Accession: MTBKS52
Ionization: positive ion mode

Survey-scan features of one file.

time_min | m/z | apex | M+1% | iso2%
13.32 | 465.272 | 6.2e1 | - | -
13.34 | 311.268 | 1.7e2 | - | -
13.39 | 143.969 | 4.7e1 | - | -
13.57 | 465.272 | 5.3e1 | - | -
13.65 | 143.967 | 6.1e1 | - | -
13.70 | 184.991 | 5.6e1 | - | -
13.70 | 141.000 | 4.6e1 | - | -
13.84 | 182.971 | 4.6e1 | - | -
13.86 | 243.890 | 5.0e1 | - | -
13.91 | 184.990 | 6.0e1 | - | -
14.02 | 184.994 | 6.1e1 | - | -
14.11 | 311.269 | 5.1e1 | - | -
14.18 | 311.273 | 5.4e1 | - | -
14.19 | 447.261 | 1.6e2 | - | -
14.21 | 465.274 | 1.7e2 | - | -
14.21 | 184.995 | 6.3e1 | - | -
14.24 | 466.274 | 5.2e1 | - | -
14.30 | 539.205 | 5.0e1 | - | -
14.30 | 182.976 | 5.0e1 | - | -
14.38 | 465.270 | 1.3e2 | - | -
14.39 | 541.217 | 4.8e1 | - | -
14.48 | 243.895 | 5.2e1 | - | -
14.49 | 447.260 | 1.2e2 | - | -
14.50 | 313.282 | 8.4e1 | - | -
14.58 | 313.284 | 7.0e1 | - | -
14.64 | 447.266 | 1.1e2 | - | -
14.64 | 243.896 | 5.1e1 | - | -
14.65 | 539.204 | 4.7e1 | - | -
14.65 | 465.272 | 1.2e2 | - | -
14.65 | 182.973 | 4.9e1 | - | -
14.66 | 638.333 | 5.3e1 | - | -
14.67 | 637.317 | 1.3e2 | - | -
14.74 | 313.288 | 6.4e1 | - | -
14.78 | 184.993 | 7.7e1 | - | -
14.81 | 447.264 | 5.7e1 | - | -
14.85 | 111.525 | 7.1e1 | - | -
14.86 | 184.991 | 8.1e1 | 15 | -
14.86 | 282.287 | 5.0e1 | - | -
14.89 | 465.278 | 4.6e1 | - | -
15.02 | 141.986 | 8.3e1 | - | -
15.04 | 139.994 | 2.0e2 | - | -
15.04 | 245.890 | 5.3e1 | - | -
15.04 | 284.917 | 4.9e1 | 29 | -
15.05 | 186.989 | 5.5e1 | - | -
15.06 | 313.285 | 5.0e1 | - | -
15.10 | 223.996 | 6.0e1 | - | -
15.12 | 243.896 | 9.9e1 | - | -
15.12 | 141.000 | 7.2e1 | - | -
15.14 | 111.020 | 7.8e2 | - | -
15.14 | 143.967 | 1.1e2 | - | -
15.15 | 100.016 | 5.9e1 | - | -
15.15 | 113.021 | 9.0e1 | - | -
15.16 | 111.526 | 1.3e2 | - | -
15.16 | 141.984 | 1.2e2 | - | -
15.17 | 100.512 | 2.2e2 | - | -
15.19 | 112.523 | 8.3e1 | - | -
15.20 | 115.970 | 5.9e1 | - | -
15.20 | 186.991 | 5.3e1 | - | -
15.24 | 184.993 | 1.2e2 | - | -
15.24 | 141.989 | 9.6e1 | - | -
15.24 | 182.971 | 8.2e1 | - | -
15.27 | 112.020 | 4.0e2 | - | -
15.28 | 243.894 | 9.6e1 | - | -
15.28 | 141.001 | 8.0e1 | - | -
15.30 | 284.926 | 4.5e1 | - | -
15.32 | 144.989 | 6.7e1 | - | -
15.37 | 223.999 | 6.5e1 | - | -
15.39 | 564.552 | 4.5e1 | - | -
15.40 | 538.539 | 5.9e1 | - | -
15.40 | 578.572 | 5.0e1 | - | -
15.42 | 550.541 | 5.1e1 | - | -
15.44 | 224.001 | 5.0e1 | - | -
15.45 | 566.576 | 4.5e1 | - | -
15.48 | 564.563 | 4.9e1 | - | -
15.50 | 620.630 | 4.7e1 | - | -
15.51 | 564.569 | 4.7e1 | - | -
15.52 | 592.595 | 5.1e1 | - | -
15.53 | 143.967 | 7.7e1 | - | -
15.53 | 141.987 | 7.0e1 | - | -
15.54 | 184.993 | 8.2e1 | - | -
15.54 | 141.001 | 7.0e1 | - | -
15.56 | 536.534 | 4.6e1 | - | -
15.57 | 243.896 | 7.3e1 | - | -
15.59 | 578.581 | 5.3e1 | - | -
15.59 | 576.566 | 4.6e1 | - | -
15.59 | 339.351 | 4.9e1 | - | -
15.61 | 548.531 | 5.1e1 | - | -
15.63 | 576.553 | 5.4e1 | - | -
15.64 | 554.579 | 4.7e1 | - | -
15.64 | 182.973 | 5.9e1 | - | -
15.65 | 406.343 | 8.7e1 | - | -
15.65 | 184.991 | 8.2e1 | - | -
15.65 | 384.360 | 5.3e1 | - | -
15.65 | 538.548 | 5.2e1 | - | -
15.65 | 634.631 | 4.7e1 | - | -
15.65 | 604.592 | 4.6e1 | - | -
15.66 | 384.355 | 6.7e1 | - | -
15.66 | 578.575 | 5.4e1 | - | -
15.67 | 576.564 | 5.0e1 | - | -
15.68 | 338.352 | 2.2e2 | 25 | -
15.68 | 144.987 | 5.6e1 | - | -
15.68 | 564.557 | 5.3e1 | - | -
15.68 | 592.590 | 5.2e1 | - | -
15.69 | 566.582 | 5.9e1 | - | -
15.69 | 580.592 | 5.4e1 | - | -
15.70 | 182.970 | 6.5e1 | - | -
15.71 | 763.454 | 6.3e1 | - | -
15.72 | 112.523 | 4.7e1 | - | -
15.74 | 550.547 | 6.7e1 | - | -
15.75 | 608.622 | 5.2e1 | - | -
15.76 | 552.557 | 5.6e1 | - | -
15.77 | 576.554 | 5.3e1 | - | -
15.77 | 592.584 | 5.0e1 | - | -
15.78 | 606.612 | 5.3e1 | - | -
15.79 | 550.550 | 5.7e1 | - | -
15.80 | 566.587 | 6.4e1 | - | -
15.80 | 604.595 | 5.7e1 | - | -
15.80 | 562.544 | 4.8e1 | - | -
15.81 | 610.630 | 4.7e1 | - | -
15.81 | 540.561 | 4.7e1 | - | -
15.82 | 554.572 | 6.3e1 | - | -
15.84 | 538.548 | 5.3e1 | - | -
15.86 | 184.992 | 6.2e1 | - | -
15.86 | 552.562 | 7.4e1 | - | -
15.87 | 564.562 | 6.2e1 | - | -
15.87 | 184.996 | 6.0e1 | - | -
15.87 | 578.584 | 5.8e1 | - | -
15.88 | 620.621 | 5.3e1 | - | -
15.91 | 576.564 | 5.9e1 | 53 | -
15.91 | 590.574 | 5.4e1 | - | -
15.92 | 606.610 | 5.7e1 | - | -
15.92 | 632.620 | 5.0e1 | - | -
15.92 | 608.626 | 4.8e1 | - | -
15.93 | 566.578 | 6.3e1 | - | -
15.94 | 596.622 | 4.6e1 | - | -
15.94 | 568.590 | 4.5e1 | - | -
15.95 | 592.590 | 6.5e1 | - | -
15.96 | 284.306 | 1.3e2 | 27 | -
15.96 | 618.604 | 5.0e1 | - | -
15.97 | 552.569 | 5.9e1 | - | -
15.99 | 568.599 | 5.2e1 | - | -
16.01 | 592.599 | 6.4e1 | 58 | -
16.01 | 243.892 | 5.1e1 | - | -
16.01 | 524.524 | 4.8e1 | - | -
16.02 | 310.318 | 6.1e2 | 25 | -
16.02 | 538.547 | 5.3e1 | - | -
16.03 | 564.566 | 6.6e1 | - | -
16.04 | 566.571 | 6.1e1 | - | -
16.04 | 604.596 | 5.6e1 | - | -
16.04 | 582.606 | 4.9e1 | - | -
16.07 | 578.583 | 5.5e1 | - | -
16.08 | 566.582 | 7.0e1 | - | -
16.08 | 608.617 | 5.7e1 | - | -
16.08 | 636.652 | 4.9e1 | - | -
16.08 | 550.553 | 4.5e1 | - | -
16.10 | 184.994 | 5.0e1 | - | -
16.13 | 536.528 | 4.9e1 | - | -
16.14 | 338.355 | 6.0e1 | - | -
16.15 | 580.589 | 7.4e1 | - | -
16.17 | 620.626 | 6.2e1 | - | -
16.17 | 568.589 | 5.5e1 | - | -
16.18 | 336.338 | 1.9e2 | 26 | -
16.20 | 144.991 | 7.5e1 | - | -
16.21 | 538.543 | 5.8e1 | - | -
16.22 | 566.581 | 6.4e1 | - | -
16.24 | 338.351 | 6.8e1 | - | -
16.24 | 606.605 | 5.9e1 | - | -
16.24 | 604.575 | 5.5e1 | - | -
16.24 | 608.618 | 4.9e1 | - | -
16.24 | 618.610 | 4.6e1 | - | -
16.24 | 608.626 | 5.7e1 | 57 | -
16.24 | 552.565 | 5.1e1 | 56 | -
16.25 | 566.576 | 6.2e1 | - | -
16.29 | 606.617 | 5.2e1 | - | -
16.30 | 622.647 | 4.8e1 | - | -
16.34 | 554.578 | 4.5e1 | - | -
16.35 | 578.571 | 5.3e1 | - | -
16.36 | 144.989 | 7.4e1 | - | -
16.37 | 580.597 | 6.5e1 | - | -
16.37 | 606.608 | 5.8e1 | - | -
16.38 | 592.594 | 5.4e1 | - | -
16.38 | 620.621 | 5.1e1 | - | -
16.41 | 594.617 | 5.1e1 | - | -
16.42 | 338.354 | 5.6e1 | - | -
16.42 | 594.608 | 5.4e1 | - | -
16.42 | 632.625 | 5.0e1 | - | -
16.42 | 564.561 | 4.7e1 | - | -
16.42 | 568.599 | 4.5e1 | - | -
16.43 | 610.200 | 1.1e2 | 51 | 42
16.43 | 552.565 | 4.7e1 | - | -
16.45 | 618.607 | 4.6e1 | - | -
16.47 | 580.589 | 5.5e1 | - | -
16.48 | 144.990 | 8.1e1 | - | -
16.50 | 604.591 | 5.0e1 | - | -
16.51 | 608.629 | 5.1e1 | - | -
16.52 | 578.571 | 5.1e1 | - | -
16.54 | 554.574 | 4.8e1 | - | -
16.55 | 144.989 | 7.3e1 | - | -
16.56 | 568.586 | 6.1e1 | - | -
16.56 | 620.620 | 5.2e1 | - | -
